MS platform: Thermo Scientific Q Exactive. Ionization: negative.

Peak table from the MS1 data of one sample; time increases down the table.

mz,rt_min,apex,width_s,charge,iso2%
250.939,17.44,1.4e5,10,-,-
233.154,17.44,1.3e5,33,-,-
342.895,17.44,1.0e5,5,-,-
124.052,17.44,1.0e5,2,-,-
126.056,17.44,6.7e4,9,-,-
109.041,17.44,3.2e5,19,-,-
91.030,17.44,2.4e5,1,-,-
86.025,17.44,2.0e5,38,-,-
97.041,17.44,1.4e5,1,-,-
120.057,17.44,1.2e5,5,-,-
130.041,17.44,9.9e4,3,-,-
181.091,17.44,9.6e4,6,-,-
213.186,17.44,7.8e4,32,-,-
156.955,17.44,6.7e4,2,-,-
87.009,17.45,2.6e5,10,-,-
97.000,17.45,1.8e5,8,-,-
113.024,17.45,8.3e4,6,-,-
378.885,17.45,6.5e4,5,-,-
185.154,17.45,1.2e5,39,-,-
180.933,17.45,1.2e5,3,-,-
141.967,17.45,9.3e4,6,-,-
199.170,17.46,3.2e5,39,-,-
129.092,17.46,3.0e5,22,-,-
177.987,17.46,8.4e4,3,-,-
118.005,17.46,8.2e4,2,-,-
172.142,17.46,6.6e4,3,-,-
222.927,17.46,5.7e4,6,-,-
80.012,17.46,1.7e5,6,-,-
177.983,17.46,1.5e5,16,-,-
82.003,17.46,1.5e5,5,-,-
151.040,17.46,1.3e5,37,-,-
254.961,17.46,9.1e4,27,-,-
122.967,17.46,8.2e4,6,-,-
182.004,17.46,8.1e4,7,-,-
312.914,17.46,6.5e4,3,-,-
198.965,17.47,4.3e5,13,-,-
182.988,17.47,2.6e5,11,-,-
121.014,17.47,7.8e4,2,-,-
178.896,17.47,5.7e4,9,-,-
126.905,17.47,4.5e5,35,-,-
227.201,17.47,1.5e5,36,-,-
114.934,17.47,5.9e4,3,-,-
88.004,17.48,9.0e4,16,-,-
198.936,17.48,8.8e4,6,-,-
179.049,17.48,6.4e4,5,-,-
100.004,17.49,1.9e5,3,-,-
120.038,17.49,4.6e5,34,-,-
76.970,17.49,3.2e5,2,-,-
84.009,17.49,6.6e4,2,-,-
440.886,17.50,9.2e4,7,-,-
95.010,17.50,6.2e4,6,-,-
255.233,17.50,2.9e5,38,-,-
96.939,17.50,2.0e5,5,-,-
159.009,17.50,1.3e5,28,-,-
157.005,17.50,1.2e5,34,-,-
236.921,17.50,6.4e4,5,-,-
85.029,17.51,1.5e5,37,-,-
238.910,17.51,1.1e5,33,-,-
152.035,17.51,9.4e4,34,-,-
183.004,17.51,7.4e4,7,-,-
156.955,17.51,6.2e4,6,-,-
87.045,17.52,3.8e5,5,-,-
196.929,17.52,1.2e5,6,-,-
94.951,17.52,7.5e4,7,-,-
184.968,17.52,7.0e4,5,-,-
180.952,17.52,2.4e5,29,-,-
117.056,17.52,8.5e4,30,-,-
76.970,17.53,2.8e5,2,-,-
178.963,17.53,2.4e5,21,-,-
71.013,17.53,1.2e5,35,-,-
91.030,17.53,8.6e4,1,-,-
155.064,17.53,6.9e4,15,-,-
100.004,17.53,1.6e5,3,-,-
143.071,17.53,1.6e5,38,-,-
95.010,17.53,7.9e4,9,-,-
202.999,17.53,5.9e4,7,-,-
113.025,17.54,9.7e4,4,-,-
116.044,17.54,5.9e4,7,-,-
80.012,17.55,1.3e5,8,-,-
94.030,17.55,1.1e5,37,-,-
166.957,17.55,9.4e4,7,-,-
207.945,17.55,6.3e4,11,-,-
97.000,17.56,2.1e5,9,-,-
158.127,17.56,1.0e5,33,-,-
100.004,17.56,1.8e5,2,-,-
92.975,17.57,3.6e5,20,-,-
135.045,17.57,1.4e5,33,-,-
128.035,17.57,1.0e5,32,-,-
102.056,17.57,6.3e4,26,-,-
91.030,17.57,1.6e5,3,-,-
120.057,17.57,7.9e4,4,-,-
107.044,17.57,7.5e4,5,-,-
180.932,17.57,6.3e4,10,-,-
129.056,17.58,3.0e5,28,-,-
138.020,17.58,2.4e5,29,-,-
122.033,17.58,2.0e5,28,-,-
214.939,17.58,1.9e5,28,-,-
136.962,17.58,1.7e5,31,-,-
145.052,17.58,1.1e5,4,-,-
124.052,17.58,6.9e4,6,-,-
